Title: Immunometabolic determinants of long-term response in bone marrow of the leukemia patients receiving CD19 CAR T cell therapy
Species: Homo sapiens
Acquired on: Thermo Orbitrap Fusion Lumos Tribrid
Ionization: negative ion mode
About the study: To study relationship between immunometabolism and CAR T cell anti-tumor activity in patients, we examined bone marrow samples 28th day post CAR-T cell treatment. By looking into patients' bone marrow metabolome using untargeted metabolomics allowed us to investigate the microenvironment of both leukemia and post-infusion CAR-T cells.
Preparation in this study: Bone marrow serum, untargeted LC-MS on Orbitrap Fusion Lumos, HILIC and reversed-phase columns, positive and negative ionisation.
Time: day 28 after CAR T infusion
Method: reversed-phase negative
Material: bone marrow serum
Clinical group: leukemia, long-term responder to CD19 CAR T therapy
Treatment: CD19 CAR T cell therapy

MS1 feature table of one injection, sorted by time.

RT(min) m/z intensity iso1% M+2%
0.88 266.9239 1.8e5 - -
0.89 439.8889 1.2e6 - -
0.89 538.8743 1.0e6 - -
0.89 402.8989 1.0e6 - -
0.89 470.8865 9.7e5 - -
0.89 643.8515 8.1e5 - -
0.89 575.8635 7.9e5 - -
0.89 365.8877 7.4e5 - -
0.89 410.8608 6.9e5 - -
0.89 478.8479 6.7e5 - -
0.89 342.8728 6.7e5 - -
0.89 394.8908 6.5e5 - -
0.89 514.8926 5.6e5 - -
0.89 378.9178 4.6e5 - -
0.89 446.9056 4.4e5 - -
0.89 396.8914 4.2e5 - -
0.89 501.8629 4.1e5 - -
0.89 274.8852 3.8e5 - -
0.89 433.8756 3.8e5 - -
0.89 238.9318 3.2e5 - -
0.89 637.8388 3.1e5 - -
0.89 200.9653 2.6e5 - -
0.89 532.8663 2.0e5 - -
0.89 320.8908 1.9e5 - -
0.89 102.9568 1.8e5 - -
0.89 326.9035 1.8e5 - -
0.90 770.8660 1.2e6 34 20
0.90 838.8531 9.7e5 24 -
0.90 711.8381 6.9e5 - -
0.90 786.8427 6.8e5 - -
0.90 718.8551 6.4e5 - -
0.90 546.8355 5.9e5 - -
0.90 614.8236 5.7e5 - -
0.90 650.8678 5.7e5 - -
0.90 582.8798 5.3e5 - -
0.90 854.8295 5.0e5 - -
0.90 779.8243 4.5e5 - -
0.90 682.8107 4.2e5 - -
0.90 752.3496 3.6e5 - -
0.90 954.7601 3.4e5 - -
0.90 886.7730 3.4e5 - -
0.90 580.8652 3.2e5 - -
0.90 669.8479 3.0e5 - -
0.90 716.8415 2.8e5 - -
0.90 818.7858 2.7e5 - -
0.90 648.8530 2.6e5 - -
0.90 784.8284 2.6e5 - -
0.90 737.8362 2.6e5 - -
0.90 666.8416 2.5e5 - -
0.90 718.3560 2.3e5 - -
0.90 598.8541 2.3e5 - -
0.90 512.8771 2.2e5 - -
0.90 462.8789 2.2e5 - -
0.91 679.8824 5.4e5 41 -
0.91 755.8564 4.9e5 - -
0.91 816.3588 4.6e5 66 -
0.91 786.3437 4.4e5 - -
0.91 850.3523 4.4e5 63 -
0.91 721.8638 4.2e5 - -
0.91 820.3375 4.2e5 - -
0.91 888.3250 4.1e5 - -
0.91 714.3778 3.6e5 90 -
0.91 1061.8014 3.5e5 - -
0.91 805.8229 3.5e5 - -
0.91 847.8104 2.9e5 - -
0.91 444.8900 2.1e5 - -
0.92 815.8574 1.1e6 28 -
0.92 781.8636 1.1e6 - -
0.92 713.8763 8.9e5 36 -
0.92 849.8506 8.8e5 31 -
0.92 917.8388 6.2e5 74 -
0.92 906.8408 5.4e5 - -
0.92 925.8252 4.9e5 74 -
0.92 1053.8127 3.9e5 - -
0.92 884.3452 3.8e5 84 -
0.92 645.8887 3.6e5 - -
0.92 922.3180 3.1e5 95 -
0.92 839.8160 3.0e5 - -
0.92 790.3518 2.9e5 - -
0.92 771.8292 2.8e5 - -
0.92 734.8279 2.6e5 - -
0.92 831.8321 2.5e5 - -
0.92 899.8185 2.2e5 - -
0.92 632.9255 2.2e5 - -
0.92 1058.7919 2.1e5 - -
0.93 951.8325 6.5e5 - -
0.93 789.8505 6.2e5 - -
0.93 892.9606 5.4e5 - -
0.93 993.8135 4.7e5 45 -
0.93 748.3710 4.1e5 101 -
0.93 960.9479 3.9e5 - -
0.93 1027.8062 3.5e5 - -
0.93 974.8282 3.4e5 - -
0.93 952.3326 3.3e5 - -
0.93 865.8242 3.3e5 - -
0.93 703.8422 3.0e5 - -
0.93 687.8702 3.0e5 - -
0.93 990.8051 3.0e5 - -
0.93 1095.7937 2.0e5 - -
0.94 883.8446 1.1e6 30 -
0.94 747.8695 1.1e6 - -
0.94 823.8443 7.4e5 - -
0.94 891.8316 6.1e5 - -
0.94 857.8383 6.1e5 58 -
0.94 985.8250 5.4e5 - -
0.94 959.8185 4.7e5 - -
0.94 854.3301 4.7e5 - -
0.94 870.3377 4.0e5 - -
0.94 782.3651 3.8e5 - -
0.94 873.8103 3.3e5 - -
0.94 835.9020 3.1e5 - -
0.94 767.9155 3.1e5 - -
0.94 539.0079 2.9e5 - -
0.94 986.3271 2.8e5 - -
0.94 1066.8134 2.7e5 - -
0.94 892.3324 2.3e5 - -
0.94 858.3393 2.1e5 165 -
0.94 907.8049 1.9e5 - -
0.94 1054.3136 1.9e5 - -
0.94 729.8510 1.9e5 - -
0.95 621.0110 9.3e5 - -
0.95 876.9037 6.3e5 - -
0.95 553.0230 5.6e5 - -
0.95 828.3584 5.2e5 - -
0.95 930.3394 4.4e5 - -
0.95 742.9701 4.3e5 - -
0.95 562.8985 3.4e5 - -
0.95 711.8736 3.4e5 - -
0.95 903.8883 3.0e5 - -
0.95 843.4125 2.5e5 - -
0.95 1062.8005 2.3e5 - -
0.95 471.0201 2.0e5 - -
0.96 824.9733 9.0e5 28 -
0.96 1019.8202 8.7e5 - -
0.96 246.9448 5.1e5 - -
0.96 869.8955 4.9e5 - -
0.96 1120.7846 4.8e5 - -
0.96 674.9828 4.8e5 - -
0.96 801.9098 4.8e5 - -
0.96 1184.1159 4.4e5 - -
0.96 1206.4447 4.4e5 - -
0.96 1303.2673 4.2e5 - -
0.96 745.8677 3.6e5 - -
0.96 1042.8163 3.4e5 - -
0.96 1075.7936 3.2e5 - -
0.96 797.8377 3.0e5 - -
0.96 1178.4571 2.8e5 - -
0.96 1012.8782 2.8e5 - -
0.96 450.9077 2.7e5 - -
0.96 382.9201 2.5e5 - -
0.97 1024.8105 1.2e6 - -
0.97 1133.2994 1.1e6 90 -
0.97 1242.7661 9.6e5 42 -
0.97 1336.7600 9.2e5 - -
0.97 1216.7594 9.1e5 - -
0.97 756.9860 8.5e5 - -
0.97 1167.2921 8.3e5 - -
0.97 1042.4821 6.8e5 - -
0.97 314.9328 6.8e5 - -
0.97 1087.8067 6.6e5 - -
0.97 1209.2732 6.5e5 - -
0.97 1025.1458 6.4e5 - -
0.97 1110.4702 6.4e5 - -
0.97 1070.8012 6.2e5 - -
0.97 1183.4478 6.1e5 - -
0.97 842.9105 6.0e5 - -
0.97 1065.1449 5.8e5 - -
0.97 1052.7983 5.6e5 - -
0.97 774.9233 5.3e5 - -
0.97 979.3059 4.5e5 138 -
0.97 606.9955 4.3e5 - -
0.97 1178.1230 4.3e5 - -
0.97 518.8950 4.2e5 - -
0.97 978.8858 4.1e5 - -
0.97 1115.2784 4.0e5 - -
0.97 1002.8123 3.9e5 - -
0.97 810.9579 3.9e5 - -
0.97 1030.1354 3.8e5 - -
0.97 1065.4795 3.8e5 - -
0.97 1133.4682 3.6e5 266 -
0.97 918.8863 3.4e5 - -
0.97 1081.2857 3.3e5 - -
0.97 1352.7315 3.2e5 - -
0.97 1251.7622 3.2e5 - -
0.98 1070.1349 1.3e6 - -
0.98 1234.7779 1.3e6 - -
0.98 978.8035 1.3e6 49 -
0.98 1107.2931 1.2e6 85 -
0.98 1148.7723 1.2e6 37 -
0.98 1208.7721 1.1e6 34 -
0.98 1087.4733 1.1e6 - -
0.98 1046.7903 1.1e6 98 -
0.98 1019.4860 1.1e6 - -
0.98 1073.2989 1.1e6 81 -
0.98 623.3940 1.0e6 52 -
0.98 688.9985 1.0e6 - -
0.98 1302.7658 9.3e5 - -
0.98 1110.1349 9.2e5 - -
0.98 1201.2861 9.1e5 - -
0.98 1115.4605 9.1e5 113 -
